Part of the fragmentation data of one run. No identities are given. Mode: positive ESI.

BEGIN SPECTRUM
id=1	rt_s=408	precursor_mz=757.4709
# m/z	I
757.4698	100
757.3525	2
757.1047	1
END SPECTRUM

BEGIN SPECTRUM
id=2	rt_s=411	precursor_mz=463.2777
# m/z	I
463.2774	100
397.2458	27
415.2531	18
451.2748	15
421.2622	11
433.2634	9
460.2681	7
461.2783	7
398.2458	6
416.2524	5
170.0945	5
407.2090	4
89.0601	4
END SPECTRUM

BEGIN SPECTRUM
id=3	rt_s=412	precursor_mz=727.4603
# m/z	I
727.4598	100
725.4454	4
END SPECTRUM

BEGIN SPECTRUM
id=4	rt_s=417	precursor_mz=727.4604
# m/z	I
727.4600	100
END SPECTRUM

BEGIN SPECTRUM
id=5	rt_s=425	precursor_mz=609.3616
# m/z	I
609.3610	100
607.3730	3
END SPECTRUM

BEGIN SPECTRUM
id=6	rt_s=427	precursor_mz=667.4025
# m/z	I
667.4031	100
233.1910	1
END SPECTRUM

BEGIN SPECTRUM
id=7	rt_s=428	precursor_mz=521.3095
# m/z	I
521.3083	100
128.9536	4
519.3237	3
133.0869	2
END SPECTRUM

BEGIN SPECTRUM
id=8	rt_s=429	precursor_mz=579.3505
# m/z	I
579.3497	100
277.2165	1
END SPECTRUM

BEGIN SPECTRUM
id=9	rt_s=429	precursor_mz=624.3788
# m/z	I
622.0284	100
540.0067	12
624.3801	9
477.9893	5
558.0178	3
455.9889	3
475.9936	3
393.9724	2
END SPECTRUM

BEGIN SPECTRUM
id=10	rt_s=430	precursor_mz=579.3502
# m/z	I
579.3501	100
END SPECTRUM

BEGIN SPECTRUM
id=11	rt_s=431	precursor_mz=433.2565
# m/z	I
433.2559	100
430.3230	10
337.2092	5
111.0037	4
395.1713	3
431.2766	3
186.9928	3
END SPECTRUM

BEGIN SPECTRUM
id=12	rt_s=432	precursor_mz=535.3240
# m/z	I
535.3241	100
343.2201	1
184.0694	1
423.1968	1
197.0821	1
475.3055	1
END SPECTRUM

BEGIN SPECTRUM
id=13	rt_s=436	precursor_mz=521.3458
# m/z	I
521.3458	100
519.3317	21
519.8325	11
481.3661	9
184.0756	3
482.3684	2
128.9547	2
102.0659	2
END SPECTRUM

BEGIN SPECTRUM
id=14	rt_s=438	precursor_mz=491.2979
# m/z	I
491.3008	100
133.0868	4
END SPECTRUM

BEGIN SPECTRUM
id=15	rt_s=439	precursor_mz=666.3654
# m/z	I
666.3632	100
664.4586	6
133.0855	3
END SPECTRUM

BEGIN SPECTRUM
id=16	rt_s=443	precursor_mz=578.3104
# m/z	I
578.3117	100
277.2178	8
575.4135	8
133.0883	8
165.0902	5
576.4197	5
233.1880	4
89.0587	4
560.3948	4
END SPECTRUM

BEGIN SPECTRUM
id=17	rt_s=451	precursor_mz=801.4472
# m/z	I
254.2111	100
645.4034	69
646.4064	32
113.0605	21
538.5269	20
255.2132	12
409.2217	9
647.4036	7
539.5237	6
540.5194	5
252.1943	5
410.2221	5
69.0359	4
201.1516	4
256.2232	4
120.0824	4
494.3042	4
799.5126	4
END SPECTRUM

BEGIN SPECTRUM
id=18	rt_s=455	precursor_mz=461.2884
# m/z	I
461.2885	100
299.0623	13
207.0325	13
223.0646	12
281.0517	11
225.0432	10
142.0583	4
224.0634	4
349.1653	3
112.0515	3
208.0318	3
128.9532	2
267.0030	2
149.0417	2
283.0446	2
END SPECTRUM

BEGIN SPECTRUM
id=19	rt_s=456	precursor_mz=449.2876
# m/z	I
449.2875	100
447.3181	11
END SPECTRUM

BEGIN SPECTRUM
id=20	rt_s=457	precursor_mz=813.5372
# m/z	I
813.5334	100
177.1118	1
END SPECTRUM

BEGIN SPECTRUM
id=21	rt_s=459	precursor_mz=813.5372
# m/z	I
813.5330	100
810.5544	1
END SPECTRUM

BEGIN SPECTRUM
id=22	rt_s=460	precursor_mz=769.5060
# m/z	I
769.5067	100
766.5479	1
END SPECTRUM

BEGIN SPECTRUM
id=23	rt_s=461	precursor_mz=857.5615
# m/z	I
857.5588	100
854.6013	7
END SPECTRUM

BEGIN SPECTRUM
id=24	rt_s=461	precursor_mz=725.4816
# m/z	I
725.4805	100
END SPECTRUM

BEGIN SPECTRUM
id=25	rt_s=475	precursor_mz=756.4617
# m/z	I
756.4615	100
89.0609	6
133.0861	4
712.9503	3
226.9490	3
144.0760	2
END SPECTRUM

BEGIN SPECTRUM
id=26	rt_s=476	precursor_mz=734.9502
# m/z	I
734.9514	100
133.0863	3
213.0913	2
277.2191	2
166.0876	2
177.1150	2
END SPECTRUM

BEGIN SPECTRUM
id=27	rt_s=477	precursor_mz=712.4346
# m/z	I
712.4362	100
133.0859	7
89.0604	2
306.2843	2
709.4410	1
END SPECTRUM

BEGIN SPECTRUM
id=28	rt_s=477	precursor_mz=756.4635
# m/z	I
756.4677	100
712.9423	25
712.4328	14
177.1122	12
325.2126	11
89.0602	9
283.1167	9
146.0944	8
216.9206	8
713.4344	7
END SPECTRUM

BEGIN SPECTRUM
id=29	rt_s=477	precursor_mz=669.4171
# m/z	I
669.4206	100
554.3289	4
END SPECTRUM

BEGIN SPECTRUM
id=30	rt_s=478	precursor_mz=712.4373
# m/z	I
712.4358	100
306.2803	3
177.1124	3
133.0865	2
709.9315	1
89.0602	1
213.0900	1
END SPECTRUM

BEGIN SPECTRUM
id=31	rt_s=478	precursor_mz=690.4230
# m/z	I
690.4241	100
89.0600	4
133.0879	3
687.9131	1
233.1882	1
END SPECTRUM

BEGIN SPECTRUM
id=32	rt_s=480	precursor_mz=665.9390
# m/z	I
133.0874	100
89.0614	88
177.1145	67
663.4782	45
611.5083	44
262.9227	43
END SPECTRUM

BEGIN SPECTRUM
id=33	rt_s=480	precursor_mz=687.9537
# m/z	I
646.4149	100
133.0867	78
177.1110	76
END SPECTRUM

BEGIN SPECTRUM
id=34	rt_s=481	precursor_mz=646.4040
# m/z	I
646.4033	100
133.0867	2
643.3970	2
327.2288	2
89.0618	1
643.8994	1
519.2634	1
354.0776	1
177.1132	1
END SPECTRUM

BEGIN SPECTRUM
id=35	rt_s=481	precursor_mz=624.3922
# m/z	I
622.0349	100
540.0128	12
624.3898	8
477.9954	4
558.0219	4
393.9753	3
475.9984	2
END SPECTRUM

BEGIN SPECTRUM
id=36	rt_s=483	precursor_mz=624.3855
# m/z	I
622.0288	100
540.0063	13
624.3840	9
477.9888	5
558.0172	4
393.9718	4
475.9951	3
455.9893	3
413.9779	2
541.0078	2
END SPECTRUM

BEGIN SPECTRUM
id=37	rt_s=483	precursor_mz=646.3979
# m/z	I
646.3978	100
327.2264	10
131.0686	7
643.4196	6
602.3674	6
611.4983	6
644.0162	5
264.2654	5
133.0860	5
612.5030	5
602.8615	5
END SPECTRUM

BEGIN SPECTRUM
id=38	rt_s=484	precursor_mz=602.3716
# m/z	I
602.3716	100
133.0870	2
128.9546	2
243.1188	1
89.0595	1
244.1351	1
END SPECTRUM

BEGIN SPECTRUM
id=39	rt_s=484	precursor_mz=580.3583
# m/z	I
580.3586	100
577.3470	3
89.0612	2
287.1489	2
133.0873	2
128.9533	2
END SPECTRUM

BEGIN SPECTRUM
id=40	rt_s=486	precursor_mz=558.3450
# m/z	I
558.3453	100
556.3580	3
89.0593	2
519.2541	2
555.3339	2
128.9540	2
185.9899	2
133.0838	2
END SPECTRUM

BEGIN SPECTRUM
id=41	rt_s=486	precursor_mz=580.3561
# m/z	I
580.3563	100
519.2572	6
578.3488	4
128.9558	3
END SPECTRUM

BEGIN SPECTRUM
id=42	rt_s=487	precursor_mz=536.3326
# m/z	I
536.3326	100
120.9653	8
164.0053	5
534.4003	4
128.9529	4
END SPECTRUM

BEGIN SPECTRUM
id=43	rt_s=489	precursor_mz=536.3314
# m/z	I
536.3325	100
497.2786	47
282.2813	22
120.9656	20
164.0096	17
END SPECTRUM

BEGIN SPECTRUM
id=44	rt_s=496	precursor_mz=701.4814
# m/z	I
701.4821	100
184.0728	4
133.0862	2
566.5469	2
128.9536	2
564.5439	2
END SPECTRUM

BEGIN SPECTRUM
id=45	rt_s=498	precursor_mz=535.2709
# m/z	I
535.2728	100
507.2742	12
435.2575	8
508.2818	5
282.2766	5
266.9889	4
END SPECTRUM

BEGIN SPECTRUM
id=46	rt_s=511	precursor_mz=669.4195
# m/z	I
669.4200	100
611.4955	14
327.2265	9
667.9012	8
612.5078	7
667.3978	5
133.0867	3
END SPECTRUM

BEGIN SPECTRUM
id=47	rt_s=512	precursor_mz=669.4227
# m/z	I
669.4172	100
667.9020	17
611.5013	13
327.2275	11
667.4172	8
329.2420	5
612.4976	5
224.0695	4
END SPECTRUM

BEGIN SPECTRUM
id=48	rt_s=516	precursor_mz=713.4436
# m/z	I
713.4424	100
711.4470	12
711.9298	12
694.5825	10
306.2830	5
711.5192	5
297.1041	4
337.2337	4
END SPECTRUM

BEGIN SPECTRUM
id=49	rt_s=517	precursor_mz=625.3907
# m/z	I
622.0292	100
623.0322	26
540.0062	11
625.3945	6
477.9895	4
558.0173	4
393.9693	3
475.9927	3
541.0100	2
455.9896	2
413.9796	2
END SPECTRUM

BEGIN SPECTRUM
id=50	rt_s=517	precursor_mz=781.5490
# m/z	I
781.5452	100
89.0597	7
611.5020	6
133.0880	5
175.1329	3
327.2297	3
612.5053	3
131.0695	3
115.0754	3
END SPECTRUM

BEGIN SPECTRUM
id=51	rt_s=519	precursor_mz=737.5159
# m/z	I
737.5181	100
102.0669	3
355.2619	2
414.3012	2
327.2225	2
END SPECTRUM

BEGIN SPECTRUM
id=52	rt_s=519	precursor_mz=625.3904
# m/z	I
622.0287	100
623.0314	26
540.0062	11
625.3920	6
477.9909	5
558.0184	3
393.9711	3
475.9926	3
541.0095	2
455.9888	2
END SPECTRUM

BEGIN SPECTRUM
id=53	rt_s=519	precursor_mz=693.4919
# m/z	I
693.4912	100
690.9271	3
690.4205	3
691.4301	2
233.1924	2
691.9366	1
END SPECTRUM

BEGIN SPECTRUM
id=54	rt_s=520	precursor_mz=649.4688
# m/z	I
649.4664	100
327.2278	11
646.3952	11
611.4965	10
329.2441	8
264.2686	8
646.8959	7
262.2536	6
612.4972	4
647.4084	2
647.9010	2
283.2840	2
265.2750	2
328.2287	2
268.2761	2
282.2801	2
645.8962	1
252.2700	1
END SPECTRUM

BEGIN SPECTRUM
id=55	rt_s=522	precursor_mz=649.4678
# m/z	I
649.4652	100
611.5002	28
327.2291	23
264.2699	14
646.3955	13
329.2450	12
282.2792	10
612.5022	10
646.8988	9
262.2548	9
328.2367	6
265.2716	4
613.5073	4
589.5168	4
252.2715	4
628.6009	4
263.2549	3
330.2388	3
END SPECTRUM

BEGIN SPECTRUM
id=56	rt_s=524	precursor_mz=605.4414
# m/z	I
605.4390	100
602.3766	34
602.8682	21
603.3762	11
END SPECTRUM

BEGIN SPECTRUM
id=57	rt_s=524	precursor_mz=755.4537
# m/z	I
755.4532	100
752.5475	31
329.2461	12
753.5427	11
589.5227	11
133.0859	8
177.1126	7
725.9430	7
117.0881	6
327.2257	6
END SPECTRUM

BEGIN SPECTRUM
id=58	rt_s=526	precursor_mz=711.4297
# m/z	I
711.4292	100
277.2170	5
681.4171	2
233.1902	2
708.9524	2
681.9374	2
89.0603	2
568.5435	2
355.2183	1
124.0842	1
709.4557	1
END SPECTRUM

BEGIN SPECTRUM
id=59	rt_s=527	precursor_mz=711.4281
# m/z	I
711.4283	100
121.0658	5
177.1116	5
708.4542	4
277.2186	4
333.2040	4
233.1881	4
709.4780	2
165.0857	2
95.0854	2
709.2496	2
END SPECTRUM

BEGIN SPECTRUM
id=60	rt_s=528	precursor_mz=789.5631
# m/z	I
789.5637	100
397.2693	7
133.0871	6
144.0755	5
415.2813	5
589.5110	5
327.2270	4
630.4276	4
184.0720	4
394.2426	4
146.0930	4
87.0445	3
612.5067	3
199.0963	3
631.4539	3
748.4505	3
748.9451	3
611.4991	3
END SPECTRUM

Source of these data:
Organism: Homo sapiens
MS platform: maXis
Study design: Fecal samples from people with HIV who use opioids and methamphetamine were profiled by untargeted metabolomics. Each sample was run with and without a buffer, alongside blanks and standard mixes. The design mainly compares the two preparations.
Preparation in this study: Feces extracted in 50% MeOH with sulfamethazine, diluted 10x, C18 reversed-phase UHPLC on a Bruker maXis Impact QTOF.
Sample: method: C18 RP-UHPLC, Bruker maXis Impact; extract: 50% methanol; clinical group: HIV infection with opioid and methamphetamine addiction; treatment: with buffer; material: feces
Project: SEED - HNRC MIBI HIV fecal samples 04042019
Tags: CMI, SEED, HIV, fecal, Human
Repository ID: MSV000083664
